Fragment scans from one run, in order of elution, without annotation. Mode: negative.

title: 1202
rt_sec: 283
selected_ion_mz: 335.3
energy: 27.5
peakList:
  - [271.3, 44]
  - [273.2, 999]
  - [274.2, 174]
  - [288.3, 16]
  - [291.2, 201]
  - [292.3, 42]
  - [294.9, 127]
  - [299.1, 47]
  - [317.2, 676]
  - [318.4, 143]

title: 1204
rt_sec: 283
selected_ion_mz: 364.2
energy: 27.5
peakList:
  - [246.2, 999]
  - [247.2, 133]
  - [264.2, 32]
  - [290.2, 122]
  - [291.2, 42]
  - [294.8, 15]
  - [319.0, 37]
  - [320.2, 993]
  - [321.3, 144]
  - [346.3, 25]

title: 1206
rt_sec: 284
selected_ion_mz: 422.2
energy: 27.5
peakList:
  - [123.9, 318]
  - [203.0, 180]
  - [232.1, 242]
  - [256.1, 428]
  - [257.1, 52]
  - [314.3, 55]
  - [316.1, 999]
  - [317.3, 152]
  - [378.2, 51]
  - [407.3, 47]

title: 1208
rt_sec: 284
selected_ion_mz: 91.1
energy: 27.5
peakList:
  - [59.0, 41]
  - [70.9, 41]
  - [88.9, 40]
  - [90.9, 999]

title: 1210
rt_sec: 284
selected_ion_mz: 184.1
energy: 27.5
peakList:
  - [68.9, 109]
  - [88.9, 393]
  - [109.0, 130]
  - [125.1, 113]
  - [139.0, 999]
  - [140.2, 137]
  - [140.9, 120]
  - [153.1, 186]
  - [165.1, 400]
  - [167.1, 215]

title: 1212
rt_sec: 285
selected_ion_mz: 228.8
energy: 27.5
peakList:
  - [111.1, 21]
  - [167.2, 74]
  - [184.2, 92]
  - [184.9, 539]
  - [186.2, 35]
  - [189.0, 999]
  - [197.0, 29]
  - [206.0, 21]
  - [211.1, 205]
  - [213.0, 22]

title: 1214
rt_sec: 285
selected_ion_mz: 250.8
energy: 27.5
peakList:
  - [179.0, 251]
  - [189.0, 289]
  - [193.0, 93]
  - [205.3, 333]
  - [206.0, 249]
  - [206.7, 999]
  - [208.0, 96]
  - [212.6, 115]
  - [220.5, 111]
  - [233.2, 291]

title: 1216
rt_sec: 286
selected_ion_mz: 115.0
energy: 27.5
peakList:
  - [71.0, 103]
  - [97.1, 12]
  - [115.0, 999]

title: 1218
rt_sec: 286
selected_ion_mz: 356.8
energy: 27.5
peakList:
  - [162.0, 999]
  - [163.0, 35]
  - [185.2, 26]
  - [276.4, 25]
  - [295.0, 80]
  - [312.1, 52]
  - [313.0, 78]
  - [314.2, 25]
  - [338.3, 29]
  - [339.3, 48]

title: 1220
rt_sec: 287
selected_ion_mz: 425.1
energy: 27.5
peakList:
  - [381.1, 999]
  - [382.2, 298]

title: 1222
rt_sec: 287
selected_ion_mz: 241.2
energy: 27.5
peakList:
  - [123.0, 74]
  - [141.0, 618]
  - [142.1, 45]
  - [179.0, 40]
  - [196.3, 45]
  - [197.1, 69]
  - [205.2, 44]
  - [223.0, 999]
  - [224.1, 144]
  - [225.1, 71]

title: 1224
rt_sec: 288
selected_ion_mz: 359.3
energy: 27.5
peakList:
  - [203.1, 62]
  - [217.1, 53]
  - [271.2, 100]
  - [297.2, 999]
  - [298.3, 196]
  - [315.2, 679]
  - [316.2, 180]
  - [323.2, 62]
  - [341.2, 430]
  - [342.3, 92]

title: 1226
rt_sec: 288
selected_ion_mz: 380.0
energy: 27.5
peakList:
  - [348.0, 999]

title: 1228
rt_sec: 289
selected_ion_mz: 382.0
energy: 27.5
peakList:
  - [337.2, 16]
  - [349.0, 315]
  - [349.9, 999]

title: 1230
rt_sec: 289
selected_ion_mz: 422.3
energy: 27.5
peakList:
  - [123.9, 196]
  - [151.0, 24]
  - [203.0, 60]
  - [232.0, 124]
  - [256.1, 238]
  - [257.1, 40]
  - [316.1, 999]
  - [317.2, 135]
  - [406.2, 32]
  - [407.3, 23]

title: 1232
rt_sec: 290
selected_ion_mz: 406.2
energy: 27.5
peakList:
  - [225.2, 33]
  - [288.1, 307]
  - [289.2, 37]
  - [306.1, 31]
  - [332.1, 200]
  - [333.2, 37]
  - [362.2, 999]
  - [363.3, 104]
  - [387.3, 24]
  - [388.2, 23]

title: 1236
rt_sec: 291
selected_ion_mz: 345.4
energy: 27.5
peakList:
  - [271.2, 48]
  - [280.4, 464]
  - [281.4, 999]
  - [282.4, 548]
  - [283.5, 84]
  - [313.4, 31]
  - [324.4, 132]
  - [325.4, 330]
  - [326.5, 202]
  - [327.5, 29]

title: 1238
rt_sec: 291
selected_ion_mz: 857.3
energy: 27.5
peakList:
  - [780.8, 16]
  - [832.6, 20]
  - [834.5, 20]
  - [836.1, 72]
  - [838.3, 104]
  - [840.3, 833]
  - [842.3, 486]
  - [844.1, 620]
  - [844.7, 999]
  - [845.9, 29]

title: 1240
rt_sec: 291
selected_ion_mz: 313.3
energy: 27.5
peakList:
  - [251.2, 999]
  - [252.2, 141]
  - [269.3, 12]
  - [293.3, 10]
  - [295.2, 508]
  - [296.2, 82]

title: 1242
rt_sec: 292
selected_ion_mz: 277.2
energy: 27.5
peakList:
  - [205.1, 407]
  - [206.1, 40]
  - [221.2, 63]
  - [233.2, 999]
  - [234.1, 90]

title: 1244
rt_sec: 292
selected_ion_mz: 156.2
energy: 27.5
peakList:
  - [98.9, 45]
  - [111.1, 175]
  - [113.0, 116]
  - [125.0, 43]
  - [127.1, 33]
  - [128.1, 44]
  - [137.1, 98]
  - [138.5, 31]
  - [140.1, 26]
  - [156.3, 999]

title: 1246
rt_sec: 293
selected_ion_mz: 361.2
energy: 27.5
peakList:
  - [245.3, 12]
  - [297.3, 20]
  - [299.2, 999]
  - [300.3, 154]
  - [317.2, 208]
  - [318.3, 45]
  - [325.2, 38]
  - [343.3, 381]
  - [344.2, 64]

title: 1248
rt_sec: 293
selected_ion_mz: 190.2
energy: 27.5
peakList:
  - [190.2, 999]

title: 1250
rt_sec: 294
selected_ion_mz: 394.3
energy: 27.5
peakList:
  - [127.9, 307]
  - [265.2, 625]
  - [266.3, 97]
  - [331.2, 11]
  - [349.3, 16]
  - [350.3, 277]
  - [351.3, 43]
  - [357.3, 11]
  - [376.2, 999]
  - [377.3, 171]

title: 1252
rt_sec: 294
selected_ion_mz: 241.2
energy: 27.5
peakList:
  - [82.9, 22]
  - [85.1, 17]
  - [111.0, 81]
  - [129.0, 999]
  - [184.1, 14]
  - [195.2, 46]
  - [197.2, 51]
  - [221.2, 30]
  - [223.1, 770]
  - [224.2, 15]

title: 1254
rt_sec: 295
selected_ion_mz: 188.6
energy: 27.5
peakList:
  - [155.2, 84]
  - [161.0, 91]
  - [168.3, 173]
  - [169.2, 999]
  - [170.0, 129]

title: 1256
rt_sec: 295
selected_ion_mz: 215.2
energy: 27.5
peakList:
  - [169.0, 350]
  - [170.1, 44]
  - [171.1, 39]
  - [179.1, 65]
  - [195.0, 52]
  - [197.1, 999]
  - [198.2, 102]

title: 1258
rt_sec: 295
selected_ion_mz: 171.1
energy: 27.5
peakList:
  - [126.0, 5]
  - [127.0, 15]
  - [153.1, 8]
  - [171.1, 999]

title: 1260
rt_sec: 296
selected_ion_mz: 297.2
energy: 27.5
peakList:
  - [97.0, 27]
  - [151.1, 999]
  - [179.0, 48]
  - [195.1, 20]
  - [225.1, 429]
  - [241.2, 28]
  - [253.2, 26]
  - [269.1, 19]
  - [279.1, 18]
  - [281.0, 22]

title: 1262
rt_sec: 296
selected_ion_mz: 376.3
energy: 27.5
peakList:
  - [301.2, 151]
  - [302.3, 130]
  - [314.3, 150]
  - [331.3, 105]
  - [343.1, 492]
  - [344.2, 155]
  - [357.0, 208]
  - [358.3, 999]
  - [359.3, 264]
  - [360.3, 260]

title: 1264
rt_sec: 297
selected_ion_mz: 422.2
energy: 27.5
peakList:
  - [123.9, 451]
  - [150.9, 38]
  - [203.1, 196]
  - [232.0, 260]
  - [256.1, 320]
  - [257.1, 45]
  - [314.2, 46]
  - [316.1, 999]
  - [317.2, 169]
  - [406.2, 54]

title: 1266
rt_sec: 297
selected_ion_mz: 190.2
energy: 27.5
peakList:
  - [59.0, 7]
  - [131.0, 20]
  - [144.9, 39]
  - [146.0, 7]
  - [147.0, 29]
  - [155.0, 12]
  - [161.1, 24]
  - [163.1, 16]
  - [170.6, 34]
  - [190.2, 999]

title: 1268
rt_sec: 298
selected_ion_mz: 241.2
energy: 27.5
peakList:
  - [113.0, 293]
  - [127.0, 999]
  - [184.0, 336]
  - [184.6, 266]
  - [195.2, 59]
  - [196.1, 72]
  - [197.2, 97]
  - [223.1, 383]
  - [224.1, 120]
  - [225.0, 75]

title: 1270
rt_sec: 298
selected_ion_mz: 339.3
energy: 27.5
peakList:
  - [221.1, 37]
  - [237.1, 27]
  - [265.2, 227]
  - [266.2, 19]
  - [277.2, 999]
  - [278.3, 178]
  - [294.5, 19]
  - [295.2, 32]
  - [321.2, 389]
  - [322.3, 75]

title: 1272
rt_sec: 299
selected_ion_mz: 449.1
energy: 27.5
peakList:
  - [243.0, 218]
  - [285.2, 55]
  - [355.4, 52]
  - [385.2, 999]
  - [386.2, 186]
  - [404.3, 77]
  - [405.2, 28]
  - [430.2, 15]
  - [431.1, 113]
  - [432.3, 29]

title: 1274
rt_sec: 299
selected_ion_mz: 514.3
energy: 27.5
peakList:
  - [351.4, 19]
  - [353.2, 73]
  - [370.4, 22]
  - [371.4, 46]
  - [412.4, 34]
  - [470.2, 19]
  - [495.3, 17]
  - [496.2, 82]
  - [497.3, 44]
  - [514.3, 999]

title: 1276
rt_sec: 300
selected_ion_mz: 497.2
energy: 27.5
peakList:
  - [171.9, 241]
  - [173.0, 138]
  - [174.0, 12]
  - [341.1, 23]
  - [353.2, 12]
  - [417.2, 999]
  - [418.2, 261]
  - [452.3, 15]
  - [479.2, 82]
  - [480.1, 22]

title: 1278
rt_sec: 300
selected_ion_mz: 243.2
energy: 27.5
peakList:
  - [97.0, 48]
  - [98.9, 85]
  - [127.1, 134]
  - [197.1, 999]
  - [198.2, 139]
  - [207.2, 141]
  - [223.1, 152]
  - [224.2, 154]
  - [225.2, 202]
  - [243.2, 55]

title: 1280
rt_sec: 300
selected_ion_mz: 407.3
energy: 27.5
peakList:
  - [289.2, 133]
  - [325.2, 74]
  - [327.3, 131]
  - [343.3, 743]
  - [344.5, 237]
  - [345.3, 999]
  - [346.3, 248]
  - [353.3, 161]
  - [371.2, 118]
  - [389.3, 64]

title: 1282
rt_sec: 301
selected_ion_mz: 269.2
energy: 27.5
peakList:
  - [169.0, 443]
  - [170.1, 33]
  - [171.0, 59]
  - [179.1, 19]
  - [197.1, 125]
  - [198.2, 17]
  - [223.1, 59]
  - [224.1, 16]
  - [251.2, 999]
  - [252.2, 118]

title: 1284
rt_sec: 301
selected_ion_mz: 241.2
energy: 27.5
peakList:
  - [81.1, 20]
  - [83.1, 122]
  - [139.1, 62]
  - [141.1, 45]
  - [157.1, 254]
  - [158.1, 23]
  - [197.2, 158]
  - [223.1, 999]
  - [224.1, 171]
  - [225.1, 48]

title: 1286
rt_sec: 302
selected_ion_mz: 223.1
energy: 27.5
peakList:
  - [96.0, 141]
  - [98.1, 31]
  - [124.1, 92]
  - [141.0, 999]
  - [178.1, 11]
  - [179.1, 22]
  - [195.1, 74]
  - [205.1, 61]
  - [223.1, 44]

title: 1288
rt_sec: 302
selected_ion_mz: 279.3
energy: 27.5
peakList:
  - [233.1, 888]
  - [234.2, 93]
  - [235.2, 43]
  - [261.1, 999]
  - [262.1, 95]

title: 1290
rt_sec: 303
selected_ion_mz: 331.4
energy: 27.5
peakList:
  - [245.2, 15]
  - [288.3, 15]
  - [313.3, 999]
  - [314.3, 233]
  - [331.3, 48]

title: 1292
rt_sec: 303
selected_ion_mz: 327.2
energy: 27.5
peakList:
  - [197.1, 44]
  - [251.3, 76]
  - [265.2, 242]
  - [283.2, 34]
  - [295.2, 999]
  - [296.2, 184]
  - [297.2, 91]
  - [308.6, 52]
  - [309.3, 109]
  - [310.3, 31]

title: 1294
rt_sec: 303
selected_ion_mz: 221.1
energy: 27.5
peakList:
  - [123.1, 52]
  - [177.1, 999]
  - [201.1, 22]
  - [203.1, 92]

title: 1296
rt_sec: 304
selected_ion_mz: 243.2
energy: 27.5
peakList:
  - [83.0, 19]
  - [85.0, 34]
  - [141.1, 135]
  - [157.1, 23]
  - [197.1, 999]
  - [198.2, 103]
  - [199.1, 34]
  - [207.1, 85]
  - [223.1, 85]
  - [225.1, 131]

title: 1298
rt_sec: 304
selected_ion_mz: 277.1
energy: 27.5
peakList:
  - [205.1, 420]
  - [233.1, 999]

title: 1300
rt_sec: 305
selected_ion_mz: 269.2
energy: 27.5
peakList:
  - [127.1, 89]
  - [139.1, 89]
  - [141.1, 328]
  - [155.1, 78]
  - [157.1, 322]
  - [223.2, 43]
  - [225.2, 393]
  - [226.2, 72]
  - [251.2, 999]
  - [252.2, 141]

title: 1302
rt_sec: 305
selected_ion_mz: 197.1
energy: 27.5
peakList:
  - [153.0, 54]
  - [154.1, 36]
  - [164.3, 20]
  - [165.1, 85]
  - [166.9, 8]
  - [169.2, 11]
  - [179.0, 273]
  - [180.2, 25]
  - [180.9, 28]
  - [197.1, 999]

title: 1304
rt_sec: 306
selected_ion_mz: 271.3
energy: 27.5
peakList:
  - [183.2, 54]
  - [211.2, 181]
  - [223.2, 30]
  - [225.2, 832]
  - [226.2, 255]
  - [251.2, 34]
  - [252.3, 116]
  - [253.2, 999]
  - [254.3, 200]
  - [269.3, 37]

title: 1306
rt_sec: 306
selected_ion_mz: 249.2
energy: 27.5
peakList:
  - [205.1, 999]
  - [206.1, 87]

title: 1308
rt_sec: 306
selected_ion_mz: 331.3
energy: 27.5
peakList:
  - [313.3, 999]
  - [314.3, 148]
  - [331.3, 32]

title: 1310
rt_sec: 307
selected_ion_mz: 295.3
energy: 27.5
peakList:
  - [183.1, 155]
  - [185.0, 615]
  - [189.0, 54]
  - [207.2, 88]
  - [209.1, 48]
  - [235.2, 73]
  - [251.2, 106]
  - [276.4, 40]
  - [277.3, 999]
  - [278.2, 119]

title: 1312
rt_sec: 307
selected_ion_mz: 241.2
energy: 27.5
peakList:
  - [141.1, 999]

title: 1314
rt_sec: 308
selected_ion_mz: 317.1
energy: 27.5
peakList:
  - [229.1, 24]
  - [273.1, 999]
  - [299.1, 23]

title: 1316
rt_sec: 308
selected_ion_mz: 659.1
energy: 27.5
peakList:
  - [245.0, 363]
  - [253.2, 73]
  - [329.1, 465]
  - [431.2, 639]
  - [481.3, 999]
  - [482.4, 291]
  - [505.3, 156]
  - [565.2, 424]
  - [566.3, 161]
  - [567.3, 124]

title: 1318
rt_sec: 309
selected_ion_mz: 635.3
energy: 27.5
peakList:
  - [226.9, 20]
  - [245.1, 87]
  - [307.0, 69]
  - [407.3, 999]
  - [408.3, 144]
  - [463.2, 103]
  - [481.3, 256]
  - [482.2, 45]
  - [543.3, 103]
  - [544.3, 20]

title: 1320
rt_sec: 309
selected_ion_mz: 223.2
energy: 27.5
peakList:
  - [83.0, 16]
  - [177.0, 19]
  - [178.1, 28]
  - [179.1, 38]
  - [187.1, 14]
  - [203.2, 41]
  - [205.2, 999]
  - [206.1, 13]
  - [223.2, 352]

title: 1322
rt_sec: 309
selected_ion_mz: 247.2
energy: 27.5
peakList:
  - [149.0, 87]
  - [203.1, 999]
  - [229.2, 31]

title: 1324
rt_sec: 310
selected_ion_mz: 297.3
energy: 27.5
peakList:
  - [169.1, 100]
  - [179.1, 56]
  - [183.2, 46]
  - [185.1, 63]
  - [197.0, 532]
  - [198.2, 63]
  - [237.2, 48]
  - [251.2, 154]
  - [279.2, 999]
  - [280.2, 157]

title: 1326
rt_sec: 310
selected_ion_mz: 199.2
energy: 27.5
peakList:
  - [181.2, 7]
  - [199.1, 999]

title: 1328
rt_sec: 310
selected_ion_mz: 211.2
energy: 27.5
peakList:
  - [101.1, 7]
  - [154.0, 9]
  - [166.1, 8]
  - [167.1, 69]
  - [178.2, 7]
  - [183.1, 10]
  - [192.6, 58]
  - [193.3, 59]
  - [194.2, 21]
  - [211.1, 999]

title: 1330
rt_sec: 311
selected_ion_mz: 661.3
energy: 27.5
peakList:
  - [245.1, 55]
  - [307.1, 59]
  - [433.2, 999]
  - [434.3, 199]
  - [489.3, 83]
  - [507.4, 233]
  - [508.4, 50]
  - [569.3, 117]
  - [570.3, 20]
  - [587.4, 19]

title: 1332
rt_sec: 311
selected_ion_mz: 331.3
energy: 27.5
peakList:
  - [279.2, 33]
  - [313.3, 999]
  - [314.2, 216]
  - [331.3, 51]

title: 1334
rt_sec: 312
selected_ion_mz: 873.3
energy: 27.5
peakList:
  - [726.6, 999]
  - [741.8, 33]
  - [751.7, 29]
  - [752.7, 173]
  - [753.7, 19]
  - [796.6, 17]
  - [797.6, 15]
  - [810.7, 33]
  - [811.7, 83]
  - [812.5, 14]

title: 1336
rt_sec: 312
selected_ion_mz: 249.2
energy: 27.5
peakList:
  - [150.5, 12]
  - [151.1, 43]
  - [204.0, 38]
  - [205.2, 999]
  - [229.2, 37]
  - [231.2, 174]

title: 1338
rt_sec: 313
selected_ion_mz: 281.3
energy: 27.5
peakList:
  - [149.0, 73]
  - [236.1, 159]
  - [237.2, 77]
  - [247.0, 186]
  - [249.2, 53]
  - [250.5, 53]
  - [253.3, 92]
  - [263.2, 999]
  - [264.3, 169]
  - [281.3, 629]

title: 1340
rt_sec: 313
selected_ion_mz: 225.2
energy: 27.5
peakList:
  - [207.1, 75]
  - [208.2, 7]
  - [225.2, 999]

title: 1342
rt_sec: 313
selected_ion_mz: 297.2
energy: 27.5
peakList:
  - [139.1, 54]
  - [155.1, 49]
  - [183.0, 999]
  - [184.0, 127]
  - [197.1, 40]
  - [198.0, 54]
  - [233.1, 51]
  - [253.2, 225]
  - [279.2, 39]
  - [297.1, 137]

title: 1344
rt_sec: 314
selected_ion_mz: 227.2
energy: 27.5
peakList:
  - [208.3, 999]
  - [209.3, 49]
  - [227.3, 915]

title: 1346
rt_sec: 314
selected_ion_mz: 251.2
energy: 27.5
peakList:
  - [151.1, 16]
  - [152.1, 30]
  - [205.1, 109]
  - [206.2, 999]
  - [207.3, 72]
  - [230.2, 14]
  - [232.1, 86]
  - [233.2, 12]
  - [248.2, 67]

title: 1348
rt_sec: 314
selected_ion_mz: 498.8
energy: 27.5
peakList:
  - [225.2, 296]
  - [249.1, 999]
  - [417.2, 291]
  - [424.7, 434]
  - [425.4, 997]
  - [426.4, 210]
  - [437.6, 320]
  - [453.2, 329]
  - [479.4, 312]
  - [481.0, 526]

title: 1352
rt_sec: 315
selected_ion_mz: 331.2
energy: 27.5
peakList:
  - [313.3, 999]
  - [314.2, 178]
  - [331.2, 40]

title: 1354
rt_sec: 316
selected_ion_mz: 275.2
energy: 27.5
peakList:
  - [177.1, 124]
  - [231.2, 999]
  - [257.1, 63]

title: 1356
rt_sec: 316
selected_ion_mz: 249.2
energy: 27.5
peakList:
  - [151.1, 75]
  - [205.2, 999]
  - [229.1, 12]
  - [231.2, 82]

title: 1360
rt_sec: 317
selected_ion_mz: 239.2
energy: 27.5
peakList:
  - [97.0, 13]
  - [221.2, 157]
  - [222.3, 26]
  - [223.2, 13]
  - [239.2, 999]

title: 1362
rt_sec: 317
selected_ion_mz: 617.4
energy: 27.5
peakList:
  - [223.0, 57]
  - [241.0, 387]
  - [257.3, 267]
  - [258.5, 48]
  - [301.2, 899]
  - [302.2, 163]
  - [315.0, 710]
  - [316.2, 70]
  - [437.2, 999]
  - [438.2, 220]

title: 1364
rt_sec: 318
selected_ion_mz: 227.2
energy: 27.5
peakList:
  - [152.9, 8]
  - [209.3, 34]
  - [227.2, 999]

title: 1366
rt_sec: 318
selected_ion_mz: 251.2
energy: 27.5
peakList:
  - [83.1, 15]
  - [142.2, 31]
  - [153.1, 43]
  - [182.1, 25]
  - [194.0, 22]
  - [215.2, 25]
  - [231.0, 124]
  - [233.1, 999]
  - [234.3, 178]
  - [251.1, 39]

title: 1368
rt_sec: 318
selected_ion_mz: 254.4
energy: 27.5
peakList:
  - [110.9, 24]
  - [197.1, 231]
  - [210.8, 45]
  - [211.4, 55]
  - [234.4, 675]
  - [235.5, 164]
  - [238.2, 751]
  - [239.1, 165]
  - [239.9, 12]
  - [254.4, 999]

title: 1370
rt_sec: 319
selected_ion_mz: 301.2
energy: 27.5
peakList:
  - [203.2, 49]
  - [223.2, 10]
  - [257.2, 999]
  - [283.1, 35]

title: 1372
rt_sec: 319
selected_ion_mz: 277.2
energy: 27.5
peakList:
  - [179.1, 51]
  - [205.1, 19]
  - [219.0, 13]
  - [233.2, 999]
  - [234.3, 30]
  - [257.2, 26]
  - [259.1, 337]
  - [260.2, 33]
  - [261.4, 18]
  - [275.1, 18]

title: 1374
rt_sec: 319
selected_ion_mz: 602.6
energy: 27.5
peakList:
  - [203.3, 52]
  - [257.3, 322]
  - [258.4, 58]
  - [277.2, 805]
  - [278.3, 105]
  - [301.2, 999]
  - [302.2, 142]
  - [325.4, 44]
  - [433.3, 100]
  - [544.6, 50]

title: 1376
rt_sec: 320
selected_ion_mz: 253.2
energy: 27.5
peakList:
  - [217.0, 7]
  - [235.3, 123]
  - [236.3, 39]
  - [253.2, 999]

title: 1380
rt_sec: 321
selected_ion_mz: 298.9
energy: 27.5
peakList:
  - [185.1, 80]
  - [197.2, 88]
  - [225.4, 104]
  - [253.3, 752]
  - [254.6, 119]
  - [255.3, 102]
  - [267.3, 70]
  - [281.2, 999]
  - [283.2, 272]
  - [296.8, 67]

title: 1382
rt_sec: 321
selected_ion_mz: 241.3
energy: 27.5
peakList:
  - [223.1, 32]
  - [241.2, 999]

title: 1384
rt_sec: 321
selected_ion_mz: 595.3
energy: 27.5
peakList:
  - [223.0, 31]
  - [241.0, 417]
  - [279.2, 999]
  - [280.4, 157]
  - [315.0, 460]
  - [316.2, 44]
  - [333.1, 23]
  - [415.3, 753]
  - [416.3, 105]
  - [433.4, 20]

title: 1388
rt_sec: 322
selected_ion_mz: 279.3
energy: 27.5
peakList:
  - [83.1, 29]
  - [96.9, 14]
  - [243.4, 34]
  - [259.0, 43]
  - [261.3, 999]
  - [262.3, 177]
  - [279.4, 79]

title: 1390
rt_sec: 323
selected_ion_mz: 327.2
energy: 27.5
peakList:
  - [191.1, 99]
  - [229.3, 29]
  - [249.3, 18]
  - [283.2, 999]
  - [309.3, 14]

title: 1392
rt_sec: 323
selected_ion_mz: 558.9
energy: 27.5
peakList:
  - [219.9, 12]
  - [427.5, 999]
  - [428.5, 93]
  - [499.2, 11]
  - [522.4, 11]
  - [541.5, 15]
  - [543.5, 21]

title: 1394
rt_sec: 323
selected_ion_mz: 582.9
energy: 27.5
peakList:
  - [279.2, 999]
  - [280.2, 125]

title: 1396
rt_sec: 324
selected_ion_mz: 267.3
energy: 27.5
peakList:
  - [83.0, 39]
  - [97.2, 19]
  - [139.1, 10]
  - [154.9, 23]
  - [249.2, 775]
  - [250.3, 58]
  - [267.3, 999]

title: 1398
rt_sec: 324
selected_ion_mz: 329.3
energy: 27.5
peakList:
  - [231.2, 78]
  - [251.1, 19]
  - [285.3, 999]
  - [286.4, 55]
  - [311.2, 52]

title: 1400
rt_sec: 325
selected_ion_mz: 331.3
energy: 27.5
peakList:
  - [194.2, 13]
  - [232.3, 47]
  - [252.1, 45]
  - [285.5, 132]
  - [286.2, 999]
  - [287.3, 110]
  - [312.2, 44]
  - [313.3, 578]
  - [314.4, 165]
  - [331.4, 20]

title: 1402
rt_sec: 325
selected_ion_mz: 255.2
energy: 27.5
peakList:
  - [111.0, 8]
  - [237.4, 216]
  - [238.4, 14]
  - [255.2, 999]

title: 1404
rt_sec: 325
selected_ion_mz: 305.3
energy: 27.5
peakList:
  - [207.2, 59]
  - [219.0, 16]
  - [261.2, 999]
  - [262.3, 41]
  - [285.3, 44]
  - [286.2, 28]
  - [287.2, 332]
  - [288.2, 56]
  - [289.3, 20]
  - [303.2, 65]

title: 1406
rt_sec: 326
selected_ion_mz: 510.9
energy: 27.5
peakList:
  - [227.2, 999]
  - [281.2, 856]
  - [282.7, 714]
  - [308.4, 515]
  - [390.3, 679]
  - [449.4, 336]
  - [467.5, 520]
  - [479.4, 604]
  - [493.7, 447]
  - [496.2, 322]

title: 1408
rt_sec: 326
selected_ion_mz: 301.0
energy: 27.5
peakList:
  - [254.1, 675]
  - [257.2, 343]
  - [269.3, 215]
  - [273.2, 509]
  - [282.1, 596]
  - [283.1, 639]
  - [284.1, 336]
  - [284.9, 267]
  - [286.2, 252]
  - [301.1, 999]

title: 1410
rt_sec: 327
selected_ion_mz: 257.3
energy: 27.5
peakList:
  - [238.3, 999]
  - [257.3, 389]

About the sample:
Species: Rattus norvegicus
Acquired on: Thermo Q Exactive Orbitrap
Study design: Study of cerebral metabolite pools in rat brain after acute cocaine injection and after withdrawal following repeated cocaine, compared with controls.
Preparation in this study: Brain hemisphere flash frozen in liquid nitrogen; reversed phase ACE Excel 2 C18-PFP column (100 x 2.1 mm, 2 um); Thermo Q Exactive Orbitrap, positive and negative modes.
Material: brain tissue
Method: negative mode, reversed phase C18-PFP
This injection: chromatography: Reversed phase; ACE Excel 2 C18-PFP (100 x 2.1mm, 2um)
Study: Cocaine administration and withdrawal
